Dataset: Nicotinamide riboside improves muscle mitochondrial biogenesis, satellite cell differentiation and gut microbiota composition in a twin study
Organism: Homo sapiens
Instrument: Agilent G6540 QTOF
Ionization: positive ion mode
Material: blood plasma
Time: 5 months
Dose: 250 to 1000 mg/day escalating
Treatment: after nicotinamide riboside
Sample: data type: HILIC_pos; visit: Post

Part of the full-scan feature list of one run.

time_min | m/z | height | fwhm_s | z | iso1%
6.31 | 416.147 | 6.8e2 | 7 | - | -
6.31 | 167.022 | 6.1e2 | 4 | - | -
6.31 | 527.139 | 5.2e2 | 4 | - | -
6.31 | 371.049 | 4.7e2 | 2 | - | -
6.31 | 521.126 | 4.1e2 | 3 | - | -
6.31 | 682.158 | 3.8e2 | 3 | - | -
6.32 | 342.062 | 2.4e3 | 3 | 1 | 36
6.32 | 184.145 | 1.9e3 | 7 | - | -
6.32 | 151.047 | 1.7e3 | 3 | - | -
6.32 | 359.091 | 1.4e3 | 4 | - | -
6.32 | 514.107 | 1.1e3 | 3 | 1 | 44
6.32 | 196.145 | 6.8e2 | 6 | - | -
6.32 | 646.088 | 5.6e2 | 3 | - | -
6.32 | 187.031 | 4.9e2 | 2 | - | -
6.32 | 59.060 | 4.5e2 | 8 | - | -
6.32 | 170.128 | 4.4e2 | 13 | - | -
6.33 | 309.988 | 6.9e2 | 4 | - | -
6.33 | 537.098 | 6.7e2 | 3 | - | -
6.33 | 208.133 | 6.4e2 | 12 | - | -
6.33 | 156.113 | 4.3e2 | 16 | - | -
6.34 | 243.289 | 6.5e2 | 15 | - | -
6.34 | 171.149 | 4.4e2 | 4 | - | -
6.36 | 145.985 | 5.9e2 | 12 | - | -
6.36 | 229.198 | 5.5e2 | 5 | - | -
6.36 | 378.323 | 4.6e2 | 6 | - | -
6.37 | 190.118 | 9.8e2 | 4 | - | -
6.37 | 266.223 | 4.5e2 | 27 | - | -
6.38 | 497.422 | 4.0e2 | 18 | - | -
6.38 | 451.051 | 4.0e2 | 4 | - | -
6.39 | 436.338 | 5.4e2 | 7 | - | -
6.39 | 162.076 | 4.4e2 | 9 | - | -
6.39 | 541.446 | 3.9e2 | 6 | - | -
6.40 | 288.290 | 1.3e3 | 46 | - | -
6.40 | 493.085 | 8.1e2 | 7 | - | -
6.40 | 390.980 | 6.4e2 | 5 | - | -
6.40 | 707.491 | 5.8e2 | 13 | - | -
6.40 | 285.297 | 5.5e2 | 2 | - | -
6.40 | 165.111 | 5.5e2 | 13 | - | -
6.40 | 103.049 | 4.2e2 | 8 | - | -
6.41 | 428.381 | 4.5e2 | 6 | - | -
6.42 | 222.113 | 1.3e3 | 4 | - | -
6.42 | 736.990 | 1.0e3 | 2 | - | -
6.42 | 500.045 | 8.0e2 | 2 | - | -
6.42 | 243.288 | 7.1e2 | 7 | - | -
6.42 | 702.533 | 4.7e2 | 19 | - | -
6.42 | 385.352 | 4.6e2 | 4 | - | -
6.42 | 1084.002 | 4.2e2 | 12 | - | -
6.42 | 409.371 | 4.0e2 | 18 | - | -
6.43 | 322.286 | 5.7e2 | 20 | - | -
6.43 | 639.106 | 5.1e2 | 7 | - | -
6.43 | 1387.052 | 4.3e2 | 4 | - | -
6.43 | 88.039 | 4.0e2 | 4 | - | -
6.44 | 1405.019 | 1.0e3 | 10 | - | -
6.44 | 1435.959 | 9.1e2 | 6 | - | -
6.44 | 114.055 | 6.6e2 | 18 | - | -
6.44 | 150.076 | 6.5e2 | 5 | - | -
6.44 | 823.068 | 6.2e2 | 2 | - | -
6.44 | 199.129 | 5.7e2 | 6 | - | -
6.44 | 225.130 | 5.5e2 | 6 | - | -
6.44 | 1064.990 | 5.2e2 | 6 | - | -
6.44 | 887.511 | 4.5e2 | 6 | - | -
6.44 | 150.111 | 4.4e2 | 9 | - | -
6.44 | 1459.932 | 4.4e2 | 7 | - | -
6.45 | 1436.957 | 1.7e3 | 6 | 1 | 132
6.45 | 1406.020 | 1.5e3 | 8 | - | -
6.45 | 344.014 | 1.5e3 | 6 | - | -
6.45 | 713.003 | 8.2e2 | 15 | - | -
6.45 | 247.094 | 8.0e2 | 4 | - | -
6.45 | 371.074 | 6.0e2 | 4 | - | -
6.45 | 1423.001 | 5.5e2 | 5 | - | -
6.45 | 198.161 | 4.7e2 | 12 | - | -
6.45 | 1237.491 | 4.2e2 | 3 | 2 | 106
6.45 | 149.025 | 4.1e2 | 4 | - | -
6.45 | 1394.527 | 3.9e2 | 5 | 2 | 89
6.46 | 1383.036 | 1.8e3 | 6 | 1 | 128
6.46 | 132.065 | 1.3e3 | 5 | - | -
6.46 | 244.191 | 7.9e2 | 18 | - | -
6.46 | 1408.024 | 7.5e2 | 6 | 1 | 49
6.46 | 72.080 | 7.0e2 | 4 | - | -
6.46 | 1381.038 | 6.4e2 | 4 | 1 | 132
6.46 | 1090.953 | 5.6e2 | 5 | - | -
6.46 | 786.954 | 5.6e2 | 13 | - | -
6.46 | 358.090 | 4.8e2 | 8 | - | -
6.46 | 235.094 | 4.5e2 | 6 | - | -
6.46 | 378.326 | 4.1e2 | 7 | - | -
6.46 | 145.076 | 4.0e2 | 11 | - | -
6.46 | 262.251 | 3.8e2 | 8 | - | -
6.47 | 345.022 | 2.2e3 | 7 | - | -
6.47 | 1036.029 | 1.8e3 | 7 | - | -
6.47 | 1091.951 | 1.0e3 | 6 | 1 | 95
6.47 | 1058.010 | 7.2e2 | 7 | - | -
6.47 | 1035.029 | 6.7e2 | 7 | - | -
6.47 | 1404.012 | 6.5e2 | 7 | - | -
6.47 | 875.511 | 5.8e2 | 2 | 1 | 83
6.47 | 303.026 | 5.2e2 | 12 | - | -
6.47 | 182.983 | 4.4e2 | 4 | - | -
6.47 | 1059.518 | 4.3e2 | 5 | - | -
6.47 | 1233.020 | 4.0e2 | 5 | - | -
6.47 | 1049.023 | 3.8e2 | 4 | - | -
6.48 | 712.005 | 5.6e2 | 8 | - | -
6.48 | 675.675 | 4.8e2 | 11 | - | -
6.48 | 813.092 | 4.1e2 | 8 | - | -
6.48 | 1460.950 | 3.9e2 | 6 | 1 | 63
6.49 | 690.024 | 1.5e3 | 7 | - | -
6.49 | 1059.008 | 1.4e3 | 8 | - | -
6.49 | 311.125 | 9.1e2 | 4 | - | -
6.49 | 787.953 | 9.0e2 | 8 | 1 | 36
6.49 | 704.014 | 4.8e2 | 6 | - | -
6.49 | 1089.952 | 4.2e2 | 8 | - | -
6.50 | 1407.026 | 1.2e3 | 7 | - | -
6.50 | 232.014 | 9.8e2 | 4 | - | -
6.50 | 273.040 | 5.6e2 | 3 | - | -
6.50 | 428.336 | 5.5e2 | 15 | - | -
6.50 | 689.015 | 4.1e2 | 7 | - | -
6.51 | 487.947 | 1.0e3 | 20 | - | -
6.51 | 312.327 | 4.7e2 | 20 | - | -
6.51 | 1113.941 | 4.7e2 | 12 | - | -
6.51 | 1075.980 | 4.6e2 | 11 | - | -
6.52 | 109.076 | 8.3e2 | 10 | - | -
6.52 | 436.342 | 7.0e2 | 3 | - | -
6.52 | 212.141 | 5.7e2 | 3 | - | -
6.52 | 367.000 | 5.5e2 | 7 | - | -
6.52 | 331.051 | 4.3e2 | 4 | - | -
6.52 | 1427.000 | 4.3e2 | 10 | 1 | 121
6.52 | 243.136 | 4.1e2 | 5 | - | -
6.53 | 1081.990 | 8.7e2 | 10 | - | -
6.53 | 302.022 | 7.4e2 | 10 | - | -
6.53 | 237.232 | 7.3e2 | 11 | - | -
6.53 | 395.357 | 6.1e2 | 15 | - | -
6.53 | 809.929 | 4.6e2 | 8 | - | -
6.53 | 789.990 | 4.4e2 | 11 | - | -
6.53 | 746.943 | 3.8e2 | 6 | - | -
6.54 | 115.086 | 7.5e2 | 4 | - | -
6.54 | 146.081 | 7.1e2 | 15 | - | -
6.55 | 868.119 | 2.1e3 | 2 | - | -
6.55 | 113.071 | 2.0e3 | 3 | - | -
6.55 | 867.114 | 1.8e3 | 3 | - | -
6.55 | 544.092 | 1.6e3 | 3 | - | -
6.55 | 116.070 | 9.6e2 | 5 | - | -
6.55 | 866.111 | 8.7e2 | 2 | - | -
6.55 | 566.076 | 7.8e2 | 2 | - | -
6.55 | 70.065 | 7.5e2 | 2 | - | -
6.55 | 493.067 | 6.5e2 | 4 | - | -
6.55 | 226.179 | 5.6e2 | 7 | - | -
6.55 | 538.541 | 4.5e2 | 8 | - | -
6.55 | 162.126 | 4.4e2 | 4 | - | -
6.55 | 520.116 | 4.4e2 | 2 | - | -
6.55 | 141.066 | 4.1e2 | 4 | - | -
6.56 | 890.100 | 9.2e2 | 3 | - | -
6.56 | 889.093 | 8.4e2 | 4 | - | -
6.56 | 217.156 | 6.1e2 | 4 | - | -
6.56 | 628.493 | 4.9e2 | 6 | - | -
6.56 | 124.039 | 4.4e2 | 21 | - | -
6.56 | 149.023 | 4.1e2 | 7 | - | -
6.57 | 105.954 | 1.3e3 | 47 | - | -
6.57 | 380.337 | 1.0e3 | 18 | - | -
6.57 | 1082.994 | 6.9e2 | 10 | - | -
6.57 | 182.987 | 4.2e2 | 6 | - | -
6.58 | 364.342 | 8.8e2 | 24 | - | -
6.58 | 735.982 | 8.6e2 | 13 | - | -
6.58 | 382.992 | 5.9e2 | 15 | - | -
6.58 | 317.056 | 5.8e2 | 13 | - | -
6.58 | 708.506 | 5.1e2 | 10 | - | -
6.58 | 340.353 | 5.0e2 | 5 | - | -
6.58 | 513.414 | 4.1e2 | 9 | - | -
6.59 | 164.091 | 1.1e3 | 2 | - | -
6.59 | 736.987 | 1.1e3 | 10 | 1 | 34
6.59 | 272.231 | 5.1e2 | 7 | - | -
6.59 | 628.500 | 4.6e2 | 9 | - | -
6.59 | 312.362 | 4.2e2 | 28 | - | -
6.60 | 730.976 | 7.1e2 | 6 | - | -
6.60 | 171.075 | 6.0e2 | 5 | - | -
6.60 | 261.108 | 5.9e2 | 3 | - | -
6.60 | 488.946 | 4.7e2 | 9 | - | -
6.60 | 584.472 | 4.5e2 | 17 | - | -
6.61 | 259.129 | 1.6e3 | 4 | - | -
6.61 | 390.979 | 8.9e2 | 13 | - | -
6.61 | 377.327 | 6.9e2 | 15 | - | -
6.61 | 239.148 | 6.3e2 | 17 | - | -
6.61 | 225.131 | 5.9e2 | 6 | - | -
6.61 | 468.092 | 4.8e2 | 15 | - | -
6.61 | 227.152 | 4.3e2 | 6 | - | -
6.61 | 243.207 | 4.0e2 | 10 | - | -
6.61 | 133.062 | 3.8e2 | 6 | - | -
6.62 | 157.061 | 1.2e3 | 4 | - | -
6.62 | 227.175 | 7.1e2 | 16 | - | -
6.62 | 199.131 | 6.6e2 | 7 | - | -
6.62 | 389.973 | 5.8e2 | 16 | - | -
6.63 | 367.992 | 1.7e3 | 19 | - | -
6.63 | 381.987 | 8.4e2 | 6 | - | -
6.64 | 204.154 | 1.6e3 | 7 | - | -
6.64 | 383.981 | 5.5e2 | 7 | - | -
6.64 | 571.460 | 5.4e2 | 8 | - | -
6.64 | 212.148 | 5.1e2 | 4 | - | -
6.64 | 114.091 | 4.5e2 | 9 | - | -
6.64 | 1092.969 | 4.4e2 | 10 | - | -
6.65 | 272.233 | 5.0e2 | 7 | - | -
6.66 | 390.982 | 7.6e2 | 9 | - | -
6.67 | 365.107 | 1.3e3 | 3 | - | -
6.67 | 136.112 | 8.5e2 | 10 | - | -
6.67 | 322.284 | 6.4e2 | 2 | - | -
6.67 | 311.314 | 5.0e2 | 18 | - | -
6.67 | 229.197 | 4.8e2 | 16 | - | -
6.67 | 211.086 | 3.9e2 | 8 | - | -
6.68 | 171.078 | 5.7e2 | 4 | - | -
6.68 | 351.330 | 3.8e2 | 3 | - | -
6.69 | 724.983 | 9.8e2 | 12 | 1 | 52
6.69 | 226.158 | 6.2e2 | 23 | - | -
6.69 | 728.984 | 6.0e2 | 9 | - | -
6.69 | 148.060 | 5.7e2 | 4 | - | -
6.69 | 1070.988 | 5.0e2 | 9 | - | -
6.69 | 398.978 | 4.9e2 | 2 | - | -
6.69 | 226.189 | 4.5e2 | 5 | - | -
6.70 | 395.999 | 4.3e2 | 4 | - | -
6.70 | 497.425 | 4.3e2 | 16 | - | -
6.71 | 130.159 | 2.3e3 | 37 | - | -
6.71 | 746.960 | 8.7e2 | 7 | 1 | 72
6.71 | 420.999 | 7.3e2 | 10 | - | -
6.71 | 428.336 | 6.0e2 | 5 | - | -
6.71 | 565.567 | 5.2e2 | 37 | - | -
6.71 | 317.054 | 4.9e2 | 7 | - | -
6.71 | 157.135 | 4.9e2 | 7 | - | -
6.72 | 212.143 | 6.4e2 | 6 | - | -
6.72 | 141.958 | 5.0e2 | 7 | - | -
6.72 | 145.076 | 4.9e2 | 9 | - | -
6.72 | 139.050 | 4.5e2 | 9 | - | -
6.72 | 167.013 | 4.3e2 | 12 | - | -
6.73 | 123.085 | 1.3e3 | 13 | - | -
6.73 | 261.120 | 9.7e2 | 3 | - | -
6.73 | 424.000 | 8.3e2 | 5 | - | -
6.73 | 585.074 | 7.4e2 | 4 | - | -
6.73 | 584.069 | 5.0e2 | 3 | - | -
6.73 | 391.340 | 4.7e2 | 4 | - | -
6.73 | 538.538 | 3.9e2 | 8 | - | -
6.74 | 189.087 | 1.8e3 | 4 | - | -
6.74 | 563.090 | 1.6e3 | 3 | 1 | 28
6.74 | 595.045 | 7.9e2 | 3 | - | -
6.74 | 596.050 | 7.2e2 | 2 | - | -
6.74 | 708.507 | 6.9e2 | 10 | - | -
6.74 | 308.293 | 6.9e2 | 13 | - | -
6.74 | 597.046 | 6.2e2 | 2 | - | -
6.74 | 617.025 | 5.7e2 | 4 | - | -
6.74 | 125.070 | 4.3e2 | 7 | - | -
6.75 | 208.133 | 7.4e2 | 9 | - | -
6.75 | 435.325 | 5.9e2 | 7 | - | -
6.75 | 171.077 | 4.6e2 | 6 | - | -
6.75 | 395.996 | 4.5e2 | 11 | - | -
6.76 | 162.113 | 5.2e2 | 15 | - | -
6.76 | 195.147 | 4.9e2 | 7 | - | -
6.76 | 280.240 | 4.7e2 | 4 | - | -
6.76 | 600.464 | 4.7e2 | 4 | - | -
6.76 | 242.221 | 4.0e2 | 18 | - | -
6.76 | 469.390 | 3.8e2 | 11 | - | -
6.77 | 419.997 | 1.1e3 | 19 | - | -
6.77 | 659.513 | 5.1e2 | 4 | - | -
6.77 | 378.321 | 4.8e2 | 5 | - | -
6.77 | 316.322 | 4.4e2 | 32 | - | -
6.78 | 149.023 | 6.1e2 | 15 | - | -
6.78 | 399.985 | 4.4e2 | 4 | - | -
6.78 | 363.308 | 4.4e2 | 10 | - | -
6.78 | 768.945 | 4.3e2 | 4 | - | -
6.78 | 155.081 | 3.8e2 | 8 | - | -
6.79 | 199.131 | 7.0e2 | 7 | - | -
6.79 | 226.161 | 5.9e2 | 8 | - | -
6.79 | 384.403 | 4.0e2 | 10 | - | -
6.80 | 421.997 | 5.6e2 | 14 | - | -
6.80 | 123.055 | 4.5e2 | 25 | - | -
6.81 | 748.964 | 5.2e2 | 11 | - | -
6.81 | 185.056 | 5.0e2 | 3 | - | -
6.81 | 311.314 | 4.9e2 | 17 | - | -
6.81 | 381.987 | 4.1e2 | 6 | - | -
6.81 | 289.293 | 3.8e2 | 15 | - | -
6.82 | 644.492 | 5.6e2 | 7 | - | -
6.84 | 378.325 | 5.4e2 | 4 | - | -
6.84 | 358.092 | 4.3e2 | 12 | - | -
6.84 | 538.537 | 4.2e2 | 8 | - | -
6.84 | 341.901 | 3.9e2 | 10 | - | -
6.84 | 146.081 | 3.9e2 | 9 | - | -
6.85 | 279.159 | 4.4e2 | 8 | - | -
6.85 | 453.399 | 4.3e2 | 19 | - | -
6.85 | 513.418 | 3.9e2 | 17 | - | -
6.86 | 195.185 | 4.8e2 | 13 | - | -
6.86 | 156.114 | 3.9e2 | 4 | - | -
6.87 | 398.980 | 7.6e2 | 4 | - | -
6.87 | 226.179 | 6.0e2 | 9 | - | -
6.87 | 391.341 | 4.1e2 | 9 | - | -
6.88 | 227.172 | 7.0e2 | 10 | - | -
6.88 | 308.093 | 4.0e2 | 2 | - | -
6.89 | 468.967 | 5.7e2 | 7 | - | -
6.89 | 239.148 | 5.6e2 | 8 | - | -
6.89 | 675.674 | 4.1e2 | 21 | - | -
6.89 | 340.351 | 3.9e2 | 5 | - | -
6.91 | 395.353 | 6.3e2 | 9 | - | -
6.91 | 312.327 | 5.6e2 | 11 | - | -
6.91 | 266.222 | 4.9e2 | 13 | - | -
6.91 | 398.375 | 4.7e2 | 12 | - | -
6.91 | 312.363 | 4.3e2 | 15 | - | -
6.91 | 470.969 | 4.2e2 | 4 | - | -
6.92 | 104.071 | 1.5e3 | 22 | - | -
6.92 | 485.990 | 5.8e2 | 5 | - | -
6.92 | 282.279 | 4.8e2 | 20 | - | -
6.93 | 223.990 | 5.8e2 | 16 | - | -
6.93 | 125.986 | 5.6e2 | 13 | - | -
6.93 | 225.129 | 5.4e2 | 5 | - | -
6.93 | 565.566 | 4.6e2 | 12 | - | -
6.93 | 158.963 | 4.3e2 | 7 | - | -
6.94 | 336.322 | 7.1e2 | 10 | - | -
6.95 | 437.346 | 4.6e2 | 6 | - | -
6.95 | 513.420 | 4.0e2 | 6 | - | -
6.95 | 112.039 | 3.9e2 | 6 | - | -
6.96 | 227.176 | 7.6e2 | 10 | - | -
6.97 | 288.290 | 1.1e3 | 65 | - | -
6.97 | 534.040 | 8.3e2 | 6 | - | -
6.97 | 184.144 | 5.1e2 | 5 | - | -
6.98 | 502.085 | 1.4e3 | 4 | 1 | 24
6.98 | 373.069 | 8.7e2 | 4 | - | -
6.98 | 364.337 | 6.7e2 | 4 | - | -
6.98 | 689.111 | 5.4e2 | 2 | - | -
6.98 | 707.494 | 4.3e2 | 18 | - | -
6.99 | 387.049 | 9.6e2 | 2 | - | -
6.99 | 365.065 | 9.1e2 | 4 | - | -
6.99 | 524.067 | 7.9e2 | 6 | - | -
6.99 | 256.001 | 6.7e2 | 6 | - | -
6.99 | 501.080 | 5.0e2 | 4 | - | -
6.99 | 656.148 | 4.0e2 | 2 | - | -
6.99 | 217.997 | 4.0e2 | 6 | - | -
7.00 | 130.086 | 1.7e3 | 2 | - | -
7.00 | 237.232 | 6.3e2 | 15 | - | -
7.01 | 200.041 | 1.5e3 | 4 | - | -
7.01 | 212.140 | 6.1e2 | 6 | - | -
7.01 | 240.028 | 5.9e2 | 5 | - | -
7.01 | 259.024 | 4.9e2 | 6 | - | -
7.01 | 114.055 | 4.8e2 | 15 | - | -
7.01 | 571.460 | 4.6e2 | 19 | - | -
7.02 | 83.060 | 5.0e2 | 4 | - | -
7.03 | 199.131 | 5.2e2 | 12 | - | -
7.04 | 111.056 | 7.4e2 | 10 | - | -
7.04 | 322.285 | 4.3e2 | 13 | - | -
7.04 | 245.973 | 4.2e2 | 5 | - | -
7.05 | 243.287 | 4.9e2 | 8 | - | -
7.06 | 126.103 | 1.2e3 | 4 | - | -
7.06 | 103.050 | 5.6e2 | 13 | - | -
7.06 | 212.142 | 5.3e2 | 5 | - | -
7.07 | 145.985 | 5.0e2 | 27 | - | -
7.07 | 336.316 | 4.9e2 | 5 | - | -
7.08 | 614.482 | 6.7e2 | 15 | - | -
7.08 | 225.132 | 6.7e2 | 9 | - | -
7.08 | 213.138 | 4.9e2 | 4 | - | -
7.08 | 279.160 | 4.1e2 | 5 | - | -
7.08 | 325.202 | 4.0e2 | 3 | - | -
7.09 | 395.355 | 5.0e2 | 13 | - | -
7.09 | 137.072 | 4.7e2 | 7 | - | -
7.09 | 125.071 | 4.3e2 | 7 | - | -
7.09 | 272.235 | 3.9e2 | 4 | - | -
7.10 | 244.191 | 9.9e2 | 7 | - | -
7.10 | 394.168 | 6.0e2 | 10 | - | -
7.10 | 123.055 | 5.8e2 | 4 | - | -
7.11 | 351.329 | 4.3e2 | 6 | - | -
7.12 | 584.471 | 5.4e2 | 20 | - | -
7.12 | 425.368 | 4.4e2 | 9 | - | -
7.13 | 208.134 | 7.7e2 | 4 | - | -
7.13 | 145.075 | 5.2e2 | 5 | - | -
7.13 | 251.185 | 4.0e2 | 9 | - | -
7.14 | 205.155 | 8.2e2 | 4 | - | -
7.14 | 158.093 | 7.1e2 | 4 | - | -
7.14 | 168.121 | 5.1e2 | 5 | - | -
7.14 | 378.320 | 4.5e2 | 9 | - | -
7.14 | 520.119 | 4.5e2 | 2 | - | -
7.14 | 212.147 | 4.2e2 | 5 | - | -
7.15 | 197.101 | 2.2e3 | 4 | - | -
7.15 | 116.070 | 1.7e3 | 2 | - | -
7.15 | 371.211 | 1.6e3 | 2 | - | -
7.15 | 130.097 | 1.2e3 | 3 | - | -
7.16 | 384.347 | 1.0e3 | 16 | - | -
7.16 | 165.111 | 4.7e2 | 29 | - | -
7.16 | 272.232 | 4.2e2 | 4 | - | -
7.18 | 90.935 | 6.1e2 | 11 | - | -
7.19 | 408.368 | 1.2e3 | 7 | - | -
7.19 | 527.436 | 4.1e2 | 9 | - | -
7.22 | 184.985 | 1.2e3 | 10 | - | -
7.22 | 284.295 | 9.4e2 | 59 | - | -
7.22 | 212.143 | 7.1e2 | 5 | - | -
7.22 | 538.540 | 5.0e2 | 7 | - | -
7.23 | 199.130 | 5.1e2 | 6 | - | -
7.23 | 358.095 | 5.0e2 | 4 | - | -
7.23 | 203.064 | 3.9e2 | 16 | - | -
7.24 | 664.457 | 7.8e2 | 15 | - | -
7.24 | 142.097 | 6.6e2 | 4 | - | -
7.24 | 395.358 | 5.3e2 | 15 | - | -
7.24 | 437.345 | 4.3e2 | 11 | - | -
7.24 | 675.677 | 3.9e2 | 5 | - | -
7.25 | 368.999 | 8.5e2 | 3 | - | -
7.25 | 227.174 | 8.2e2 | 10 | - | -
7.25 | 272.235 | 5.7e2 | 3 | - | -
7.25 | 367.990 | 4.2e2 | 6 | - | -
7.25 | 289.292 | 4.1e2 | 10 | - | -
7.27 | 226.157 | 6.1e2 | 12 | - | -
7.27 | 354.340 | 5.0e2 | 11 | - | -
7.27 | 311.313 | 4.8e2 | 14 | - | -
7.27 | 336.315 | 4.5e2 | 11 | - | -
